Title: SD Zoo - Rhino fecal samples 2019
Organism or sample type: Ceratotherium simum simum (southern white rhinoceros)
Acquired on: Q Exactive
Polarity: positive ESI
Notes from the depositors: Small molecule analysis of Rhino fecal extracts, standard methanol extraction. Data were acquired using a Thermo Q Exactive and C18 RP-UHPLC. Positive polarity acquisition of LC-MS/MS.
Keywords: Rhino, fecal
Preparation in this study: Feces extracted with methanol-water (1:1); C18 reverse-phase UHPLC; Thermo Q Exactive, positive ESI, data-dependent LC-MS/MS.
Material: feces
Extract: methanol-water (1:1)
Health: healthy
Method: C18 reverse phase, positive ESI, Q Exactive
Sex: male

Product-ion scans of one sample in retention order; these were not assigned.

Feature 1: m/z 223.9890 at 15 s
80.9477/1007
96.9218/2383
98.9190/2671
104.9926/2722
121.0649/730
135.0526/952
148.9668/704
162.9941/1166
164.9299/811
165.0549/812
188.0917/822
190.9886/2930
200.9734/1584
204.9944/853
206.1024/1232
207.0747/1080
218.9838/10000
219.9852/1910

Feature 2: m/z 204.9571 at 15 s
84.0446/480
84.0809/447
88.9973/464
90.9767/10000
126.0549/792
131.0577/285
138.0553/323
140.0711/303
144.0659/396
148.9674/1875
158.0815/494
163.0267/625
181.9886/231
183.9164/286
186.0586/567
186.0760/780
186.1125/2133
187.1167/307

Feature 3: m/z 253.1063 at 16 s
80.9481/9560
84.0811/1257
96.9217/670
116.8912/6460
136.1458/542
150.0551/1755
154.1724/532
156.1553/661
253.1055/10000

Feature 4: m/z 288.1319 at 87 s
90.9768/7759
220.9348/1500
279.0385/687
288.1322/10000

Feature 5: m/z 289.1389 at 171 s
62.9821/1470
71.0837/307
90.9767/1104
201.0640/412
271.1275/461
289.1384/10000

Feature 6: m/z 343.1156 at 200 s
123.1176/448
166.9014/427
172.9096/482
325.1156/2008
343.1159/10000

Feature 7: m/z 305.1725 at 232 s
52.9287/465
70.0674/573
95.0856/710
109.1008/790
121.1012/643
254.1586/583
305.1722/10000

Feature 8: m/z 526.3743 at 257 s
84.0812/513
102.1413/441
119.0261/487
130.0863/464
181.9354/474
265.2112/524
331.0818/1084
368.2635/662
462.7246/670
478.4300/624
526.3718/10000

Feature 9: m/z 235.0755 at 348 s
84.9598/354
118.8517/157
118.8600/166
189.0436/265
192.0910/534
201.0960/1462
207.0799/224
235.0753/10000

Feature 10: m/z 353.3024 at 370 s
95.0860/563
156.8969/495
181.0830/679
295.1513/526
353.3034/10000

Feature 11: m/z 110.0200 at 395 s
67.0546/435
72.9375/329
77.9989/817
81.0700/340
86.0065/410
87.0042/10000
88.0042/320
90.9477/304
96.0094/969

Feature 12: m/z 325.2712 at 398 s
64.9780/522
83.8988/602
313.7220/659
325.2715/10000
